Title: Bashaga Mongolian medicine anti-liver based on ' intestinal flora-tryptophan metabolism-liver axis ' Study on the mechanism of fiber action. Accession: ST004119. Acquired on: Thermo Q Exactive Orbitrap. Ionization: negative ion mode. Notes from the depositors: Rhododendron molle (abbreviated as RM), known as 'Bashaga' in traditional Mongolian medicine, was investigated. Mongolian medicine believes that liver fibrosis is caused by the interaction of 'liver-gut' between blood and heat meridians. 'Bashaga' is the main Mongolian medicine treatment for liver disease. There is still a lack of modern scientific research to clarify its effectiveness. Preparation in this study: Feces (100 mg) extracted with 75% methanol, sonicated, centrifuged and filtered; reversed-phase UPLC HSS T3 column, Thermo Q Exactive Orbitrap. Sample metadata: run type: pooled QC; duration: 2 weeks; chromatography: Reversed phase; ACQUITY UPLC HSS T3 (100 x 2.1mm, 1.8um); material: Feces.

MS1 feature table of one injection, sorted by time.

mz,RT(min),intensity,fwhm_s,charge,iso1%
391.2853,9.05,3.3e6,9,1,25
363.2904,9.05,1.9e6,9,1,22
568.3616,9.08,2.8e6,9,1,29
521.3328,9.08,2.4e6,11,1,29
295.2277,9.19,1.3e6,9,1,18
445.3322,9.19,6.7e5,11,1,31
297.2433,9.19,6.2e5,9,1,17
477.3432,9.23,2.0e6,11,1,28
397.1685,9.23,9.5e5,11,1,26
439.2464,9.26,2.0e6,15,1,20
117.9274,9.26,1.3e6,24,-,-
433.3321,9.26,5.9e5,11,1,29
134.8935,9.30,2.1e7,9,-,-
136.8906,9.30,6.9e6,9,-,-
146.9648,9.30,6.8e6,9,-,-
271.2278,9.30,4.0e6,9,1,18
135.8936,9.30,2.3e6,9,1,7
464.3144,9.30,2.3e6,11,1,25
557.2936,9.30,1.0e6,9,-,-
132.8990,9.30,1.0e6,9,-,-
216.8799,9.30,7.2e5,9,-,-
582.2330,9.30,6.9e5,9,1,35
150.8884,9.30,6.6e5,9,-,-
618.2099,9.30,6.6e5,9,1,28
118.8984,9.30,5.8e5,9,-,-
114.9328,9.30,5.6e5,86,-,-
116.9198,9.33,6.0e5,13,-,-
521.3329,9.37,2.0e6,9,1,30
595.3847,9.41,1.1e6,9,1,35
117.9274,9.41,9.7e5,11,-,-
547.3487,9.41,9.4e5,9,1,32
100.9322,9.44,1.0e6,45,-,-
435.3478,9.48,1.2e6,26,-,-
389.3061,9.52,9.4e5,11,1,22
116.9198,9.52,8.7e5,11,-,-
469.2570,9.52,8.5e5,19,1,23
297.2433,9.59,2.6e6,6,1,19
403.2852,9.59,7.6e5,9,1,26
405.3008,9.62,6.3e6,8,1,25
134.8935,9.66,1.7e7,21,-,-
136.8905,9.66,5.5e6,21,-,-
453.1949,9.66,4.8e6,8,1,32
401.1423,9.66,2.2e6,8,1,29
135.8936,9.66,1.9e6,11,1,7
547.3486,9.66,1.9e6,11,1,30
132.8990,9.66,8.9e5,13,-,-
117.9274,9.69,1.3e6,21,-,-
377.3060,9.69,8.5e5,8,-,-
128.0089,9.73,9.8e5,64,-,-
377.1424,9.76,5.6e6,11,1,25
146.9648,9.76,4.3e6,15,-,-
135.8936,9.76,1.8e6,11,-,-
545.3920,9.76,1.5e6,9,1,26
462.1202,9.76,7.7e5,6,1,23
396.1163,9.76,5.9e5,6,1,20
271.2278,9.80,9.5e6,9,1,16
339.2150,9.80,5.7e5,9,-,-
439.2852,9.84,1.4e6,9,1,33
285.2434,9.84,1.1e6,9,1,19
465.3120,9.84,7.0e5,6,1,32
327.1268,9.94,1.4e6,9,1,17
116.9197,9.94,1.2e6,28,-,-
441.3008,9.98,3.8e6,9,1,28
427.1579,10.12,1.7e6,6,1,30
297.2433,10.12,1.1e6,9,1,22
132.9222,10.12,6.6e5,24,-,-
100.9322,10.16,2.1e6,34,-,-
417.3009,10.16,1.1e6,6,1,25
216.8532,10.19,9.0e5,99,-,-
391.3217,10.23,6.1e6,8,1,27
353.1425,10.23,1.3e6,8,1,15
339.2327,10.30,3.2e7,6,1,25
116.9198,10.34,1.6e6,8,-,-
128.0091,10.34,1.1e6,13,-,-
403.1579,10.37,8.1e6,9,1,28
135.8936,10.37,1.7e6,28,-,-
488.1357,10.37,9.1e5,6,1,34
426.3013,10.37,5.8e5,9,-,-
136.8905,10.41,4.7e6,15,-,-
341.1423,10.44,7.8e6,9,1,19
201.9053,10.44,7.0e5,34,-,-
392.3169,10.44,6.6e5,9,-,-
100.9322,10.52,4.8e6,21,-,-
379.1580,10.55,4.7e7,8,1,28
116.9272,10.55,3.7e7,28,1,0
455.2105,10.55,7.4e6,6,1,27
117.9273,10.55,4.4e6,26,1,7
429.1735,10.55,2.4e6,8,1,32
377.1636,10.55,2.3e6,8,1,22
549.3642,10.55,1.8e6,8,1,33
114.9328,10.55,1.7e6,28,-,-
113.9249,10.55,1.5e6,17,-,-
132.9222,10.55,1.4e6,21,-,-
112.9843,10.55,1.2e6,11,-,-
117.9178,10.55,1.1e6,17,-,-
429.1947,10.55,9.9e5,13,-,-
511.3095,10.55,9.8e5,15,1,29
145.9225,10.55,7.1e5,30,-,-
135.9698,10.55,6.9e5,13,-,-
398.1318,10.55,6.6e5,11,1,25
454.2031,10.55,5.9e5,6,-,-
248.9601,10.55,5.6e5,8,-,-
464.1355,10.59,1.5e6,13,1,30
116.9197,10.62,3.4e6,41,-,-
341.1423,10.62,1.8e6,9,-,-
431.3163,10.62,1.4e6,9,-,-
132.8990,10.62,9.3e5,19,-,-
475.3427,10.62,6.4e5,9,-,-
299.2589,10.66,8.4e5,9,-,-
117.9178,10.77,6.8e5,9,-,-
591.4627,10.80,6.2e5,26,1,36
549.3642,10.80,6.1e5,9,-,-
567.4625,10.87,6.3e5,6,1,41
100.9323,11.05,4.2e6,11,-,-
405.1737,11.05,1.2e6,9,1,28
134.8935,11.09,3.4e7,11,-,-
136.8905,11.09,1.1e7,11,-,-
135.8936,11.09,4.1e6,30,-,-
128.0089,11.09,2.0e6,30,-,-
545.2573,11.09,1.7e6,6,-,-
379.1581,11.09,1.4e6,6,1,24
627.2080,11.09,1.0e6,6,-,-
117.9178,11.09,8.1e5,19,-,-
212.9871,11.09,7.5e5,38,-,-
118.8984,11.09,6.4e5,9,-,-
445.3321,11.12,2.1e6,6,1,33
299.2590,11.12,7.2e5,11,1,21
312.8360,11.16,1.1e6,45,1,23
201.9053,11.16,7.9e5,73,-,-
116.9272,11.23,2.2e7,49,-,-
355.1580,11.23,1.7e7,9,1,21
116.9196,11.23,5.2e6,26,-,-
132.9222,11.23,2.2e6,49,-,-
117.9178,11.23,1.4e6,15,-,-
440.1355,11.23,1.4e6,9,1,32
101.9324,11.23,9.2e5,43,1,9
431.1891,11.23,8.3e5,9,1,30
353.1635,11.23,8.1e5,13,-,-
243.8990,11.34,6.8e6,9,-,-
245.8944,11.34,2.6e6,9,-,-
419.3529,11.34,2.3e6,9,1,29
497.2575,11.34,7.7e5,6,-,-
381.1736,11.41,2.2e7,9,1,25
466.1511,11.41,1.9e6,9,1,36
135.9698,11.41,1.4e6,11,-,-
379.1792,11.41,9.5e5,9,1,28
115.9194,11.44,4.5e7,39,1,0
134.8934,11.44,3.0e7,24,-,-
136.8905,11.44,9.8e6,17,-,-
311.1685,11.44,2.4e6,19,1,17
113.9249,11.44,2.0e6,28,-,-
137.8906,11.44,1.1e6,36,1,7
511.3095,11.44,1.1e6,9,1,26
100.9322,11.48,6.7e6,30,-,-
234.8194,11.48,1.7e6,41,-,-
145.9225,11.48,1.2e6,64,1,10
136.8905,11.55,9.5e6,6,-,-
135.8936,11.55,3.6e6,6,-,-
236.8166,11.59,5.6e5,41,-,-
497.2578,11.69,8.4e5,11,1,27
459.3479,11.69,6.7e5,9,-,-
481.2991,11.98,9.8e5,24,1,30
297.2433,12.16,1.7e6,11,1,19
231.9430,12.23,1.6e6,86,-,-
141.9226,12.23,1.2e6,15,-,-
316.9209,12.23,9.1e5,60,-,-
243.8990,12.34,2.6e7,43,1,0
146.9648,12.34,1.3e7,62,-,-
100.9322,12.34,5.3e6,11,-,-
116.9196,12.34,4.7e6,34,-,-
135.9698,12.34,4.2e6,26,1,2
105.9591,12.34,2.1e6,30,-,-
113.9249,12.34,1.8e6,11,-,-
247.8921,12.34,1.4e6,43,1,18
117.9178,12.34,1.3e6,21,-,-
486.8762,12.34,1.2e6,56,-,-
101.9324,12.34,7.8e5,36,-,-
141.9226,12.37,2.2e6,17,-,-
128.0091,12.37,1.2e6,19,1,9
571.8535,12.37,1.0e6,53,-,-
149.9934,12.41,6.6e6,34,1,5
105.9592,12.41,1.7e6,8,-,-
134.8934,12.44,8.9e6,23,-,-
161.9125,12.44,5.6e6,32,-,-
100.9322,12.44,5.2e6,8,-,-
136.8904,12.44,2.9e6,21,-,-
401.8984,12.44,1.7e6,68,-,-
135.8936,12.44,9.9e5,15,1,7
383.1893,12.44,9.0e5,11,-,-
162.9127,12.44,6.2e5,28,-,-
293.1791,12.51,8.1e5,17,1,15
234.8195,12.73,2.0e6,19,-,-
236.8166,12.73,6.0e5,17,-,-
100.9322,12.80,5.7e6,19,-,-
117.9178,12.80,1.0e6,13,-,-
